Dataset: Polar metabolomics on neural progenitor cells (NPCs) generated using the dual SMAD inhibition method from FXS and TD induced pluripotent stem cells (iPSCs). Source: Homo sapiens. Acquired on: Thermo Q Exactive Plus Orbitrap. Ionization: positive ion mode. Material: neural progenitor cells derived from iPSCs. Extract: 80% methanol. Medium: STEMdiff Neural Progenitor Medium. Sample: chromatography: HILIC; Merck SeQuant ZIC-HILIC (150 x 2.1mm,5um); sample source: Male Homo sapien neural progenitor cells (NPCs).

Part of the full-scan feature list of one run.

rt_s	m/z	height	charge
808	140.071	5.0e4	-
808	201.160	4.1e4	-
809	209.154	6.1e4	-
809	204.008	5.0e4	-
809	184.133	5.0e4	-
809	162.076	4.9e4	-
809	173.129	4.8e4	-
809	153.066	4.7e4	-
809	182.092	4.5e4	-
809	257.153	3.9e4	-
810	164.107	5.2e4	-
810	163.033	4.7e4	-
810	190.126	3.6e4	-
810	302.966	3.6e4	-
812	171.157	4.5e4	-
812	123.092	4.3e4	-
812	303.921	4.2e4	-
812	97.085	4.2e4	-
813	223.173	5.6e4	-
813	122.060	4.4e4	-
813	165.102	4.0e4	-
815	101.035	4.6e4	-
815	139.050	4.1e4	-
815	123.117	3.9e4	-
815	269.247	3.7e4	-
816	218.984	1.0e5	-
816	150.103	5.7e4	-
816	178.097	5.2e4	-
816	285.200	4.2e4	-
816	123.051	3.6e4	-
818	127.076	4.9e4	-
818	147.055	4.4e4	-
818	142.061	4.2e4	-
818	223.154	3.6e4	-
819	180.904	6.0e4	-
819	211.169	5.3e4	-
819	315.272	4.5e4	-
819	82.066	4.0e4	-
819	284.295	3.9e4	-
819	302.196	3.4e4	-
820	183.149	4.9e4	-
820	226.180	4.8e4	-
820	129.070	3.7e4	-
822	115.050	5.5e4	-
822	454.870	4.0e4	-
822	166.123	3.8e4	-
822	127.112	3.5e4	-
822	88.096	3.4e4	-
823	201.123	4.3e4	-
823	151.075	3.5e4	-
825	252.163	9.6e4	-
825	197.117	4.2e4	-
825	209.117	3.6e4	-
826	220.118	5.5e4	-
826	202.144	5.3e4	-
826	165.077	4.6e4	-
826	180.044	3.9e4	-
826	201.160	3.8e4	-
828	175.113	1.0e5	-
828	197.128	5.5e4	-
828	186.149	4.4e4	-
828	156.991	3.5e4	-
828	250.201	3.3e4	-
828	204.123	3.2e4	-
829	111.081	4.0e4	-
829	91.095	3.9e4	-
829	123.051	3.9e4	-
829	277.179	3.5e4	-
829	202.918	3.0e4	-
829	212.085	3.0e4	-
831	154.123	5.8e4	-
831	302.966	4.7e4	-
831	186.008	4.0e4	-
831	133.076	3.3e4	-
831	373.322	2.7e4	-
832	325.143	4.4e4	-
833	104.107	2.0e5	-
833	78.956	4.2e4	-
833	148.060	4.2e4	-
833	127.123	3.6e4	-
835	244.902	3.8e4	-
835	300.892	3.6e4	-
836	199.097	4.4e4	-
836	133.086	4.3e4	-
836	204.008	4.0e4	-
836	157.086	3.7e4	-
836	124.004	3.3e4	-
836	225.148	3.1e4	-
836	183.113	2.9e4	-
838	297.242	4.3e4	-
838	226.180	4.2e4	-
838	199.108	3.9e4	-
838	275.175	3.8e4	-
838	187.097	3.7e4	-
839	142.052	4.8e4	-
839	125.060	3.2e4	-
841	178.098	4.8e4	-
841	238.180	4.1e4	-
842	217.950	7.9e4	-
842	190.050	4.8e4	-
842	160.181	4.7e4	-
842	186.222	4.4e4	-
842	171.102	4.3e4	-
842	88.096	4.0e4	-
842	208.170	3.8e4	-
842	158.922	3.8e4	-
842	436.342	3.7e4	-
842	194.126	3.2e4	-
844	106.087	5.1e4	-
844	228.196	4.6e4	-
845	101.035	4.8e4	-
845	204.123	3.3e4	-
846	417.377	4.7e4	-
846	111.081	4.4e4	-
846	97.085	4.4e4	-
846	226.904	3.5e4	-
848	124.053	5.5e4	-
848	127.050	5.1e4	-
848	83.050	4.8e4	-
848	454.870	4.1e4	-
848	198.149	3.1e4	-
849	139.050	5.1e4	-
849	85.040	4.4e4	-
849	257.153	4.0e4	-
849	151.112	3.5e4	-
849	201.112	3.4e4	-
851	150.066	4.4e4	-
851	452.881	4.3e4	-
851	108.081	3.7e4	-
852	127.076	4.2e4	-
852	171.142	3.8e4	-
852	362.211	3.2e4	-
854	196.126	4.4e4	-
854	176.093	4.3e4	-
854	212.085	3.7e4	-
854	257.968	3.4e4	-
855	176.143	5.2e4	-
855	127.123	4.8e4	-
855	389.345	4.4e4	-
855	126.103	3.3e4	-
855	193.143	3.1e4	-
857	244.902	4.6e4	-
857	236.149	4.4e4	-
858	184.133	4.9e4	-
858	125.096	4.5e4	-
859	181.031	9.1e4	-
859	114.128	4.5e4	-
859	140.071	4.0e4	-
859	309.094	3.4e4	-
861	178.098	3.6e4	-
861	212.106	3.2e4	-
862	218.139	4.3e4	-
864	211.169	4.7e4	-
864	171.139	4.5e4	-
864	209.117	3.3e4	-
865	256.263	3.9e4	-
865	436.342	3.8e4	-
865	228.196	3.7e4	-
865	219.186	3.4e4	-
867	215.154	1.3e5	-
867	137.107	5.1e4	-
867	133.076	4.6e4	-
867	311.164	4.1e4	-
867	297.242	4.0e4	-
867	199.133	3.8e4	-
867	251.070	3.7e4	-
868	115.054	4.5e4	-
868	186.222	4.1e4	-
868	74.099	4.1e4	-
868	186.008	3.5e4	-
871	214.099	5.3e4	-
871	275.175	4.3e4	-
871	238.167	3.8e4	-
871	88.096	3.3e4	-
872	193.095	3.6e4	-
874	232.169	4.2e4	-
874	204.123	3.8e4	-
874	190.126	3.8e4	-
874	135.067	3.5e4	-
874	133.086	3.5e4	-
877	155.982	4.6e4	-
877	183.149	4.3e4	-
877	222.149	4.0e4	-
877	192.102	3.8e4	-
877	108.081	3.6e4	-
878	91.030	3.8e4	-
878	215.223	3.5e4	-
878	123.060	3.4e4	-
880	115.076	4.6e4	-
880	176.093	4.4e4	-
880	255.195	3.9e4	-
880	181.097	3.6e4	-
881	190.050	4.9e4	-
881	137.107	4.8e4	-
881	139.112	3.1e4	-
882	120.024	4.5e4	-
882	111.081	3.7e4	-
882	163.033	3.5e4	-
882	75.094	3.0e4	-
884	297.242	4.0e4	-
884	158.093	3.8e4	-
885	197.008	6.4e4	-
885	74.099	5.9e4	-
885	171.157	4.4e4	-
885	227.127	3.4e4	-
885	284.295	3.2e4	-
887	165.102	4.1e4	-
887	243.178	4.1e4	-
887	438.841	3.5e4	-
888	126.128	4.9e4	-
888	268.212	4.5e4	-
888	173.129	4.5e4	-
888	93.070	4.2e4	-
888	140.071	3.9e4	-
888	179.990	3.8e4	-
888	137.096	3.7e4	-
888	202.918	3.6e4	-
890	132.077	3.0e5	-
890	239.106	1.8e5	-
890	186.222	5.0e4	-
890	226.904	3.8e4	-
890	196.126	3.8e4	-
890	218.139	3.8e4	-
890	160.133	3.2e4	-
891	220.118	4.7e4	-
891	171.156	4.6e4	-
891	99.067	4.5e4	-
891	123.092	4.3e4	-
891	147.055	4.2e4	-
891	199.108	4.0e4	-
891	151.075	3.9e4	-
891	285.200	3.2e4	-
893	197.117	3.9e4	-
893	228.196	3.5e4	-
893	88.096	3.5e4	-
893	175.131	3.2e4	-
894	208.170	4.6e4	-
895	236.149	4.3e4	-
895	193.143	3.7e4	-
895	257.153	3.1e4	-
895	183.113	3.1e4	-
897	123.060	3.8e4	-
897	238.167	3.7e4	-
897	202.144	3.4e4	-
898	207.138	5.0e4	-
898	171.141	4.0e4	-
898	177.113	3.9e4	-
898	183.138	3.7e4	-
900	120.024	5.3e4	-
900	157.086	4.6e4	-
900	274.944	4.0e4	-
900	275.175	3.6e4	-
900	204.123	3.5e4	-
900	137.107	3.3e4	-
900	209.117	3.3e4	-
901	377.229	8.2e4	-
901	171.138	3.4e4	-
901	97.085	3.3e4	-
903	156.150	5.3e4	-
903	123.117	3.9e4	-
904	232.169	3.9e4	-
906	225.185	4.1e4	-
906	238.180	4.0e4	-
906	325.143	3.7e4	-
906	197.129	3.7e4	-
907	139.112	3.8e4	-
908	219.989	4.3e4	-
908	163.033	4.0e4	-
908	284.295	3.5e4	-
910	215.154	5.6e4	-
910	186.008	3.6e4	-
911	268.211	5.1e4	-
911	448.290	4.7e4	-
911	115.050	4.2e4	-
911	244.902	3.8e4	-
911	142.098	3.7e4	-
911	215.223	3.5e4	-
911	142.142	3.4e4	-
913	115.054	4.3e4	-
913	171.156	4.1e4	-
913	123.060	4.0e4	-
913	202.918	3.9e4	-
913	181.086	3.5e4	-
914	213.112	3.6e4	-
914	236.149	3.5e4	-
916	183.149	4.4e4	-
916	83.050	4.2e4	-
916	192.102	3.2e4	-
917	111.081	3.9e4	-
917	123.092	3.8e4	-
917	251.070	3.6e4	-
917	157.170	3.3e4	-
919	222.149	4.1e4	-
919	258.170	4.1e4	-
919	141.077	3.9e4	-
919	124.004	3.7e4	-
919	122.970	3.5e4	-
919	246.170	3.4e4	-
920	104.107	3.0e5	-
920	389.345	4.8e4	-
920	255.195	3.8e4	-
921	135.067	4.5e4	-
921	220.118	3.9e4	-
921	91.030	3.9e4	-
921	194.126	3.0e4	-
923	155.982	4.5e4	-
924	114.128	5.7e4	-
924	97.085	3.6e4	-
926	74.099	5.6e4	-
927	226.180	4.2e4	-
927	239.106	3.7e4	-
927	253.216	3.0e4	-
929	408.272	4.5e4	-
929	173.129	4.1e4	-
930	82.066	4.7e4	-
930	227.127	3.4e4	-
930	127.112	3.2e4	-
932	227.164	4.3e4	-
933	171.102	4.8e4	-
933	207.138	4.6e4	-
933	262.907	4.0e4	-
933	225.185	3.4e4	-
933	102.013	3.3e4	-
934	202.144	4.3e4	-
934	141.077	3.7e4	-
936	315.272	3.8e4	-
937	193.095	4.3e4	-
937	115.050	3.8e4	-
939	255.195	4.5e4	-
939	269.099	4.0e4	-
939	123.060	3.7e4	-
940	174.001	3.8e4	-
942	142.052	5.1e4	-
942	182.093	4.4e4	-
942	178.097	4.3e4	-
942	88.096	3.2e4	-
943	184.133	4.2e4	-
943	297.242	3.7e4	-
943	142.098	3.7e4	-
944	179.990	4.4e4	-
944	140.071	3.9e4	-
946	157.170	4.5e4	-
946	165.071	4.4e4	-
946	99.067	4.3e4	-
946	275.175	3.6e4	-
947	132.077	2.2e5	-
947	253.216	4.7e4	-
947	126.103	3.2e4	-
949	195.974	5.1e4	-
949	85.040	4.9e4	-
949	220.118	4.5e4	-
949	254.175	4.3e4	-
949	123.051	3.7e4	-
949	181.086	3.5e4	-
950	127.112	4.3e4	-
950	199.097	4.0e4	-
950	181.097	3.9e4	-
950	127.123	3.4e4	-
952	121.101	5.1e4	-
953	233.968	6.6e4	-
953	166.123	4.6e4	-
953	215.154	4.3e4	-
953	151.075	3.7e4	-
955	238.180	3.9e4	-
955	212.085	3.4e4	-
955	177.113	3.1e4	-
956	122.060	5.6e4	-
956	227.164	4.6e4	-
956	190.126	4.3e4	-
956	156.150	4.3e4	-
956	139.098	3.4e4	-
957	183.149	3.7e4	-
957	209.117	3.7e4	-
957	232.169	3.5e4	-
957	250.201	3.3e4	-
959	251.164	4.1e4	-
959	201.160	3.7e4	-
960	133.086	4.4e4	-
962	146.980	4.1e4	-
963	137.096	4.9e4	-
963	258.170	4.1e4	-
963	88.096	3.9e4	-
963	91.095	3.3e4	-
965	201.112	3.5e4	-
966	123.007	3.7e4	-
967	196.126	4.7e4	-
967	171.142	4.1e4	-
970	121.101	4.0e4	-
972	124.004	4.8e4	-
972	165.071	3.9e4	-
972	176.093	3.8e4	-
972	225.185	3.7e4	-
972	255.159	3.2e4	-
972	255.195	3.2e4	-
973	139.098	5.1e4	-
973	142.098	4.3e4	-
973	204.123	3.7e4	-
973	260.912	3.2e4	-
975	139.112	4.0e4	-
975	184.133	3.4e4	-
976	211.169	4.2e4	-
976	137.107	3.3e4	-
978	195.974	4.4e4	-
978	151.112	4.1e4	-
978	83.050	3.6e4	-
979	153.066	4.7e4	-
980	147.076	2.3e5	-
980	239.106	2.0e5	-
980	132.077	1.9e5	-
